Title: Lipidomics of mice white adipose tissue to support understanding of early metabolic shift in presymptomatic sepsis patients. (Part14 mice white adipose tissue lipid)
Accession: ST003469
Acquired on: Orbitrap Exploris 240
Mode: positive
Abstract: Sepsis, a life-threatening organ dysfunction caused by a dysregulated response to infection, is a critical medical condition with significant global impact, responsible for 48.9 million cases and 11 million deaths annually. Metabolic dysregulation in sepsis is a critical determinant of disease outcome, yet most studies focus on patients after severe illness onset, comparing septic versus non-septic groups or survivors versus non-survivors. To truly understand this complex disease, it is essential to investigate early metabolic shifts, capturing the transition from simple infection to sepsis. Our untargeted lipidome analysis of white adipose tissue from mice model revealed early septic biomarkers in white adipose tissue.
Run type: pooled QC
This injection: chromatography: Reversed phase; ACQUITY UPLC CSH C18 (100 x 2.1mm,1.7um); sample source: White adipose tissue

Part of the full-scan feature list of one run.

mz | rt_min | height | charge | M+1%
1158.290 | 14.36 | 1.1e6 | - | -
666.639 | 14.37 | 3.2e6 | 1 | 44
1369.271 | 14.37 | 1.5e6 | 1 | 101
688.622 | 14.37 | 1.4e6 | - | -
981.334 | 14.37 | 7.6e5 | - | -
870.695 | 14.38 | 1.9e6 | 1 | 67
1100.304 | 14.38 | 1.2e6 | 1 | 95
1374.362 | 14.38 | 8.7e5 | - | -
648.629 | 14.39 | 8.2e6 | 1 | 49
670.611 | 14.39 | 4.3e6 | 1 | 56
772.274 | 14.39 | 3.2e6 | 1 | 74
1476.243 | 14.39 | 2.8e6 | - | -
630.618 | 14.39 | 2.3e6 | 1 | 45
721.719 | 14.39 | 2.2e6 | 1 | 49
1449.387 | 14.39 | 6.2e5 | - | -
1362.302 | 14.39 | 5.8e5 | - | -
1477.243 | 14.40 | 4.3e6 | 1 | 120
678.640 | 14.40 | 2.8e6 | 1 | 56
892.244 | 14.41 | 6.6e6 | 1 | 82
812.698 | 14.41 | 2.1e6 | 1 | 38
1307.401 | 14.41 | 1.9e6 | 1 | 107
1177.211 | 14.41 | 1.9e6 | 1 | 94
1232.274 | 14.41 | 1.9e6 | 1 | 102
700.622 | 14.41 | 1.8e6 | 1 | 55
1306.400 | 14.41 | 1.5e6 | - | -
966.318 | 14.41 | 1.1e6 | - | -
660.630 | 14.41 | 9.7e5 | - | -
604.603 | 14.41 | 8.9e5 | 1 | 61
1280.373 | 14.41 | 8.2e5 | - | -
1194.368 | 14.41 | 7.0e5 | - | -
1386.288 | 14.42 | 7.1e6 | - | -
1416.278 | 14.42 | 4.9e6 | - | -
622.614 | 14.42 | 2.8e6 | 1 | 39
1481.241 | 14.42 | 2.0e6 | 1 | 55
644.596 | 14.42 | 1.7e6 | 1 | 38
990.409 | 14.42 | 1.4e6 | 1 | 92
967.318 | 14.42 | 1.1e6 | 1 | 87
834.679 | 14.42 | 9.8e5 | - | -
1248.334 | 14.42 | 7.8e5 | - | -
692.619 | 14.42 | 7.7e5 | - | -
720.614 | 14.42 | 6.6e5 | - | -
1263.356 | 14.43 | 6.8e6 | 1 | 97
907.261 | 14.43 | 6.2e6 | 1 | 83
906.260 | 14.43 | 6.2e6 | - | -
1262.355 | 14.43 | 5.2e6 | - | -
1294.286 | 14.43 | 2.0e6 | 1 | 95
1354.253 | 14.43 | 1.9e6 | 1 | 107
1257.439 | 14.43 | 1.8e6 | 1 | 124
702.214 | 14.43 | 1.7e6 | - | -
1236.328 | 14.43 | 1.7e6 | - | -
817.716 | 14.43 | 1.4e6 | - | -
652.624 | 14.43 | 1.1e6 | - | -
704.213 | 14.43 | 8.7e5 | - | -
674.607 | 14.43 | 8.2e5 | - | -
634.613 | 14.43 | 6.1e5 | - | -
1394.401 | 14.44 | 1.1e6 | - | -
223.064 | 14.44 | 9.5e5 | - | -
1112.343 | 14.44 | 8.7e5 | 1 | 84
1334.217 | 14.44 | 8.5e5 | - | -
1389.309 | 14.45 | 7.5e6 | 1 | 136
1335.346 | 14.45 | 4.6e6 | 1 | 77
1369.667 | 14.45 | 3.2e6 | - | -
1379.357 | 14.45 | 2.9e6 | - | -
1371.664 | 14.45 | 2.7e6 | 2 | 189
1373.201 | 14.45 | 2.3e6 | - | -
268.978 | 14.45 | 2.2e6 | - | -
1383.396 | 14.45 | 1.3e6 | 1 | 90
342.720 | 14.45 | 1.3e6 | - | -
1438.460 | 14.45 | 1.3e6 | 1 | 127
342.470 | 14.45 | 1.2e6 | - | -
852.250 | 14.45 | 1.0e6 | - | -
225.043 | 14.45 | 9.8e5 | - | -
342.339 | 14.45 | 9.5e5 | - | -
342.089 | 14.45 | 8.8e5 | - | -
1252.227 | 14.45 | 8.6e5 | - | -
1368.165 | 14.46 | 7.2e6 | - | -
1371.557 | 14.46 | 4.3e6 | - | -
1333.343 | 14.46 | 4.0e6 | 1 | 78
1373.159 | 14.46 | 3.2e6 | - | -
355.070 | 14.46 | 3.2e6 | 1 | 27
299.062 | 14.46 | 3.1e6 | 1 | 18
1409.409 | 14.46 | 3.0e6 | - | -
359.028 | 14.46 | 2.8e6 | - | -
1353.357 | 14.46 | 2.8e6 | 1 | 131
1395.401 | 14.46 | 2.7e6 | - | -
1373.600 | 14.46 | 2.7e6 | - | -
1368.103 | 14.46 | 2.5e6 | 2 | 243
1126.391 | 14.46 | 1.8e6 | 1 | 66
285.010 | 14.46 | 1.7e6 | - | -
342.103 | 14.46 | 1.5e6 | - | -
342.353 | 14.46 | 1.4e6 | - | -
360.029 | 14.46 | 1.2e6 | - | -
342.603 | 14.46 | 1.2e6 | - | -
343.101 | 14.46 | 8.5e5 | - | -
342.589 | 14.46 | 8.0e5 | - | -
342.838 | 14.46 | 7.8e5 | - | -
343.088 | 14.46 | 7.6e5 | - | -
297.082 | 14.46 | 6.5e5 | - | -
630.194 | 14.46 | 5.9e5 | - | -
227.449 | 14.46 | 5.8e5 | - | -
203.086 | 14.48 | 2.6e6 | - | -
950.286 | 14.48 | 1.5e6 | 1 | 81
429.088 | 14.48 | 1.4e6 | - | -
1419.385 | 14.48 | 1.3e6 | 1 | 80
342.852 | 14.48 | 1.0e6 | - | -
1441.461 | 14.48 | 1.0e6 | - | -
927.269 | 14.48 | 6.6e5 | - | -
372.102 | 14.48 | 6.5e5 | - | -
281.051 | 14.48 | 6.4e5 | - | -
482.405 | 14.48 | 5.8e5 | - | -
438.379 | 14.48 | 5.8e5 | - | -
1382.394 | 14.49 | 7.3e5 | - | -
664.458 | 14.49 | 6.7e5 | - | -
1473.340 | 14.50 | 3.6e6 | 1 | 103
1100.213 | 14.50 | 1.9e6 | 1 | 108
1191.267 | 14.50 | 1.4e6 | 1 | 89
829.716 | 14.50 | 9.5e5 | - | -
670.611 | 14.50 | 8.8e5 | 1 | 64
1421.275 | 14.51 | 2.7e6 | - | -
1472.340 | 14.51 | 2.3e6 | - | -
628.195 | 14.51 | 1.2e6 | - | -
926.269 | 14.51 | 8.1e5 | - | -
638.656 | 14.51 | 6.8e5 | - | -
1250.328 | 14.51 | 6.6e5 | - | -
1040.245 | 14.53 | 4.7e6 | 1 | 81
1294.284 | 14.53 | 1.4e6 | - | -
1352.430 | 14.53 | 1.4e6 | 1 | 60
1311.303 | 14.53 | 1.3e6 | - | -
1190.265 | 14.53 | 1.0e6 | - | -
1350.432 | 14.53 | 8.7e5 | 1 | 101
1301.364 | 14.53 | 7.8e5 | - | -
463.131 | 14.53 | 6.6e5 | - | -
1008.362 | 14.53 | 6.3e5 | 1 | 77
967.226 | 14.53 | 6.2e5 | 1 | 85
1235.362 | 14.54 | 3.9e6 | 1 | 97
1234.361 | 14.54 | 3.0e6 | - | -
1297.284 | 14.54 | 1.2e6 | 1 | 56
1432.345 | 14.54 | 8.3e5 | - | -
1101.305 | 14.54 | 7.0e5 | - | -
966.226 | 14.54 | 5.9e5 | - | -
1251.230 | 14.55 | 7.6e5 | 1 | 98
1100.301 | 14.55 | 6.2e5 | - | -
1264.392 | 14.56 | 3.2e6 | - | -
962.322 | 14.56 | 3.0e6 | 1 | 74
592.676 | 14.56 | 2.9e6 | 1 | 39
1262.392 | 14.56 | 2.6e6 | - | -
1430.347 | 14.56 | 1.3e6 | - | -
656.582 | 14.56 | 7.3e5 | - | -
1343.275 | 14.56 | 6.3e5 | - | -
1340.277 | 14.56 | 5.9e5 | 1 | 123
1363.301 | 14.56 | 5.8e5 | - | -
1358.313 | 14.57 | 6.2e6 | 1 | 82
844.278 | 14.57 | 1.4e6 | - | -
1062.272 | 14.57 | 7.7e5 | - | -
203.086 | 14.58 | 3.7e6 | - | -
1432.371 | 14.58 | 1.7e6 | - | -
1296.286 | 14.58 | 1.6e6 | - | -
845.278 | 14.58 | 1.4e6 | - | -
1417.375 | 14.58 | 1.1e6 | - | -
778.231 | 14.58 | 7.7e5 | - | -
1229.401 | 14.59 | 2.6e6 | - | -
359.028 | 14.59 | 2.3e6 | 1 | 37
1215.386 | 14.59 | 2.3e6 | - | -
268.978 | 14.59 | 1.4e6 | - | -
1173.352 | 14.59 | 1.3e6 | 1 | 103
285.010 | 14.59 | 1.3e6 | - | -
682.598 | 14.59 | 1.1e6 | - | -
429.088 | 14.59 | 1.1e6 | - | -
297.098 | 14.59 | 1.1e6 | - | -
1329.319 | 14.59 | 1.0e6 | - | -
297.598 | 14.59 | 9.0e5 | - | -
1214.385 | 14.59 | 8.4e5 | - | -
297.848 | 14.59 | 6.0e5 | - | -
468.389 | 14.59 | 5.8e5 | - | -
1230.412 | 14.61 | 7.3e6 | 1 | 101
299.062 | 14.61 | 2.6e6 | - | -
1111.289 | 14.61 | 2.5e6 | 1 | 97
355.070 | 14.61 | 2.4e6 | 1 | 28
1175.350 | 14.61 | 1.9e6 | 1 | 60
1362.310 | 14.61 | 1.4e6 | - | -
297.348 | 14.61 | 8.4e5 | - | -
1477.343 | 14.61 | 8.1e5 | - | -
1312.302 | 14.61 | 7.7e5 | - | -
1457.309 | 14.61 | 6.4e5 | - | -
297.339 | 14.61 | 5.9e5 | - | -
297.588 | 14.61 | 5.9e5 | - | -
1356.322 | 14.62 | 5.9e6 | 1 | 105
1354.333 | 14.62 | 2.9e6 | 1 | 126
1131.332 | 14.62 | 2.6e6 | 1 | 86
708.614 | 14.62 | 1.2e6 | - | -
709.617 | 14.62 | 9.1e5 | - | -
1260.377 | 14.63 | 3.7e6 | 1 | 107
1130.330 | 14.63 | 2.1e6 | - | -
760.646 | 14.63 | 1.8e6 | 1 | 49
832.278 | 14.63 | 1.7e6 | 1 | 74
1234.329 | 14.63 | 1.0e6 | - | -
987.760 | 14.63 | 6.3e5 | - | -
1248.342 | 14.64 | 9.9e5 | 1 | 100
1380.421 | 14.64 | 9.8e5 | 1 | 133
1043.246 | 14.64 | 8.1e5 | - | -
1084.343 | 14.65 | 1.7e6 | 1 | 99
554.176 | 14.65 | 7.6e5 | - | -
1482.240 | 14.65 | 6.5e5 | - | -
1220.343 | 14.66 | 1.5e6 | - | -
786.662 | 14.66 | 9.8e5 | 1 | 64
1056.277 | 14.67 | 4.4e6 | - | -
1058.276 | 14.67 | 4.1e6 | - | -
1061.276 | 14.67 | 7.5e5 | - | -
1470.430 | 14.68 | 8.3e6 | 1 | 117
1443.166 | 14.68 | 5.7e6 | 1 | 105
1463.327 | 14.68 | 4.2e6 | 1 | 118
1442.166 | 14.68 | 3.8e6 | - | -
1446.637 | 14.68 | 3.4e6 | - | -
1443.099 | 14.68 | 2.0e6 | 1 | 99
1407.364 | 14.68 | 1.7e6 | 1 | 130
636.629 | 14.68 | 1.3e6 | 1 | 53
1469.425 | 14.68 | 1.1e6 | - | -
361.224 | 14.68 | 8.7e5 | - | -
1191.270 | 14.68 | 7.5e5 | 1 | 78
658.611 | 14.68 | 7.3e5 | - | -
1432.354 | 14.68 | 7.2e5 | - | -
360.975 | 14.68 | 7.0e5 | 2 | 72
1457.415 | 14.68 | 6.5e5 | 1 | 93
1443.640 | 14.69 | 4.6e6 | 1 | 122
1484.440 | 14.69 | 4.3e6 | 1 | 139
1428.374 | 14.69 | 2.0e6 | 1 | 120
223.064 | 14.69 | 1.0e6 | - | -
1427.371 | 14.69 | 1.0e6 | - | -
1331.454 | 14.69 | 1.0e6 | 1 | 108
360.609 | 14.69 | 8.3e5 | - | -
361.108 | 14.69 | 7.5e5 | 2 | 73
360.859 | 14.69 | 7.4e5 | - | -
670.242 | 14.69 | 6.6e5 | - | -
688.622 | 14.69 | 6.5e5 | - | -
1483.424 | 14.70 | 1.3e6 | - | -
1423.273 | 14.70 | 8.6e5 | - | -
666.639 | 14.70 | 7.6e5 | 1 | 39
1330.456 | 14.70 | 6.5e5 | - | -
1417.278 | 14.71 | 7.3e6 | 1 | 114
846.696 | 14.71 | 1.5e6 | 1 | 70
1420.275 | 14.72 | 4.6e6 | - | -
1251.334 | 14.72 | 6.9e5 | 1 | 85
1412.376 | 14.73 | 1.8e6 | 1 | 133
1422.273 | 14.73 | 1.6e6 | - | -
880.245 | 14.73 | 8.5e5 | 2 | 81
1343.276 | 14.73 | 5.8e5 | - | -
872.710 | 14.75 | 3.8e6 | 1 | 53
996.310 | 14.75 | 2.0e6 | 1 | 91
1202.408 | 14.75 | 2.0e6 | 1 | 73
1361.308 | 14.75 | 1.8e6 | - | -
1200.409 | 14.75 | 1.6e6 | 1 | 97
1172.376 | 14.75 | 8.8e5 | 1 | 93
629.196 | 14.75 | 7.7e5 | - | -
1152.342 | 14.75 | 7.5e5 | - | -
1187.391 | 14.75 | 6.0e5 | - | -
1419.276 | 14.76 | 6.1e6 | - | -
966.263 | 14.76 | 3.5e6 | 1 | 90
1064.427 | 14.76 | 1.6e6 | 1 | 105
847.292 | 14.77 | 1.4e6 | 1 | 73
1036.394 | 14.77 | 7.5e5 | 1 | 51
722.629 | 14.77 | 5.9e5 | - | -
846.293 | 14.78 | 1.6e6 | - | -
1477.345 | 14.78 | 8.4e5 | 1 | 55
642.603 | 14.79 | 7.3e6 | 1 | 45
663.533 | 14.79 | 3.2e6 | 1 | 44
1309.383 | 14.79 | 2.5e6 | 1 | 94
1272.130 | 14.79 | 2.2e6 | 1 | 80
1308.382 | 14.79 | 1.9e6 | - | -
607.566 | 14.79 | 1.5e6 | 1 | 45
1042.245 | 14.79 | 1.3e6 | - | -
1024.307 | 14.79 | 7.9e5 | 1 | 80
1427.449 | 14.79 | 7.4e5 | 1 | 61
341.305 | 14.79 | 6.9e5 | - | -
1341.280 | 14.79 | 6.0e5 | - | -
684.651 | 14.79 | 5.9e5 | - | -
1151.325 | 14.82 | 6.0e5 | - | -
1234.322 | 14.83 | 7.4e5 | 1 | 107
1369.184 | 14.84 | 6.4e6 | 1 | 100
1368.184 | 14.84 | 3.8e6 | - | -
203.086 | 14.84 | 2.5e6 | - | -
1250.237 | 14.84 | 2.0e6 | 1 | 101
1159.183 | 14.84 | 1.8e6 | 1 | 107
1249.233 | 14.84 | 1.5e6 | - | -
299.062 | 14.84 | 1.3e6 | - | -
1310.306 | 14.84 | 1.2e6 | 1 | 92
268.978 | 14.84 | 1.0e6 | - | -
1315.404 | 14.84 | 6.5e5 | - | -
1290.420 | 14.85 | 5.8e6 | 1 | 105
1304.432 | 14.85 | 4.9e6 | 1 | 110
1263.587 | 14.85 | 3.1e6 | 1 | 110
1263.199 | 14.85 | 2.9e6 | 1 | 112
1263.545 | 14.85 | 2.6e6 | 1 | 77
1424.246 | 14.85 | 2.3e6 | 1 | 129
1263.237 | 14.85 | 2.3e6 | 1 | 107
1303.420 | 14.85 | 2.0e6 | - | -
1187.307 | 14.85 | 1.9e6 | 1 | 65
1284.326 | 14.85 | 1.5e6 | 1 | 113
359.028 | 14.85 | 1.5e6 | - | -
1428.351 | 14.85 | 1.3e6 | 1 | 101
355.070 | 14.85 | 1.2e6 | - | -
1263.643 | 14.85 | 1.2e6 | 1 | 105
1185.307 | 14.85 | 1.0e6 | 1 | 87
1289.406 | 14.85 | 9.9e5 | - | -
1308.305 | 14.85 | 9.5e5 | - | -
906.260 | 14.85 | 9.3e5 | 1 | 75
1247.370 | 14.85 | 9.2e5 | - | -
1250.358 | 14.85 | 8.7e5 | - | -
1319.351 | 14.85 | 7.7e5 | - | -
315.854 | 14.85 | 7.3e5 | - | -
315.604 | 14.85 | 6.7e5 | - | -
316.103 | 14.85 | 6.5e5 | - | -
429.089 | 14.85 | 6.3e5 | - | -
1352.243 | 14.86 | 7.0e5 | - | -
285.010 | 14.86 | 6.6e5 | - | -
800.677 | 14.86 | 6.5e5 | - | -
1204.347 | 14.87 | 1.0e6 | 1 | 101
1456.438 | 14.87 | 8.5e5 | 1 | 61
1354.242 | 14.87 | 8.2e5 | 1 | 84
997.311 | 14.87 | 7.6e5 | - | -
1177.212 | 14.87 | 6.0e5 | 1 | 92
1454.439 | 14.87 | 6.0e5 | 1 | 97
1278.332 | 14.90 | 4.8e6 | 1 | 126
1334.395 | 14.90 | 1.7e6 | 1 | 124
1036.341 | 14.90 | 1.4e6 | 1 | 103
1482.383 | 14.90 | 7.2e5 | 1 | 117
916.752 | 14.90 | 7.1e5 | 2 | 149
1404.472 | 14.91 | 6.5e5 | 1 | 118
650.645 | 14.92 | 2.4e6 | 1 | 43
672.627 | 14.92 | 1.3e6 | 1 | 47
1158.362 | 14.92 | 9.7e5 | 1 | 90
632.634 | 14.92 | 6.5e5 | 1 | 39
1131.296 | 14.92 | 6.3e5 | 1 | 82
964.338 | 14.93 | 8.3e6 | 1 | 95
919.298 | 14.93 | 6.9e5 | 1 | 82
918.300 | 14.93 | 6.4e5 | - | -
1364.279 | 14.95 | 5.8e6 | 1 | 117
738.549 | 14.95 | 1.2e6 | 1 | 40
1336.253 | 14.95 | 5.8e5 | 1 | 105
758.670 | 14.96 | 2.5e6 | 1 | 59
732.617 | 14.96 | 1.5e6 | 1 | 46
800.717 | 14.96 | 7.1e5 | 1 | 56
996.309 | 14.96 | 6.7e5 | 1 | 89
1146.326 | 14.97 | 4.2e6 | 1 | 114
744.654 | 14.97 | 2.1e6 | 1 | 50
1339.302 | 14.97 | 1.3e6 | 1 | 124
1202.392 | 14.97 | 7.2e5 | 1 | 111
1399.267 | 14.98 | 7.7e6 | 1 | 112
1338.303 | 14.98 | 9.7e5 | - | -
1212.290 | 14.98 | 6.7e5 | 1 | 51
1396.361 | 14.98 | 6.3e5 | - | -
1398.266 | 14.99 | 5.4e6 | - | -
1274.429 | 14.99 | 1.1e6 | - | -
1247.395 | 14.99 | 6.6e5 | 1 | 88
1275.431 | 15.01 | 1.4e6 | 1 | 106
1383.400 | 15.02 | 1.6e6 | 1 | 106
1382.399 | 15.02 | 1.0e6 | - | -
1306.311 | 15.04 | 6.8e5 | - | -
1138.443 | 15.05 | 2.2e6 | 1 | 101
1454.329 | 15.05 | 2.1e6 | 1 | 118
1040.282 | 15.05 | 2.0e6 | 1 | 98
953.263 | 15.05 | 1.6e6 | 2 | 159
1304.315 | 15.05 | 6.3e5 | - | -
1110.411 | 15.05 | 6.0e5 | - | -
1297.350 | 15.06 | 1.9e6 | 1 | 83
299.062 | 15.07 | 1.2e6 | - | -
1377.448 | 15.07 | 6.2e5 | - | -
1364.436 | 15.08 | 2.6e6 | 1 | 131
1378.447 | 15.08 | 2.4e6 | 1 | 108
1337.626 | 15.08 | 1.7e6 | - | -
1338.241 | 15.08 | 1.4e6 | - | -
1336.199 | 15.08 | 1.2e6 | 1 | 121
355.070 | 15.08 | 9.7e5 | 1 | 39
359.028 | 15.08 | 9.5e5 | - | -
788.678 | 15.08 | 9.1e5 | - | -
203.086 | 15.08 | 9.0e5 | - | -
789.680 | 15.08 | 7.6e5 | 1 | 35
1322.387 | 15.08 | 7.4e5 | 1 | 91
1353.414 | 15.08 | 7.1e5 | 1 | 86
203.081 | 15.08 | 6.2e5 | - | -
804.236 | 15.08 | 6.0e5 | - | -
804.737 | 15.09 | 1.4e6 | 2 | 66
1260.332 | 15.09 | 7.7e5 | - | -
1363.430 | 15.09 | 6.2e5 | - | -
812.654 | 15.10 | 1.2e6 | 1 | 50
920.312 | 15.10 | 7.4e5 | 1 | 77
1395.369 | 15.11 | 9.0e5 | 1 | 120
1278.362 | 15.11 | 8.1e5 | 1 | 119
1352.345 | 15.13 | 3.6e6 | 1 | 116
1340.301 | 15.13 | 3.0e6 | 1 | 85
1408.415 | 15.13 | 1.1e6 | 1 | 129
1305.311 | 15.13 | 6.6e5 | - | -
1248.250 | 15.15 | 4.0e6 | 1 | 120
1111.361 | 15.18 | 1.6e6 | 1 | 94
1110.360 | 15.18 | 1.3e6 | - | -
1488.319 | 15.19 | 8.2e5 | 1 | 134
990.273 | 15.20 | 1.9e6 | 2 | 179
1038.357 | 15.21 | 5.0e6 | 1 | 97
1457.424 | 15.21 | 7.3e5 | 1 | 106
1348.448 | 15.22 | 9.9e5 | 1 | 122
1467.007 | 15.24 | 2.0e6 | 1 | 86
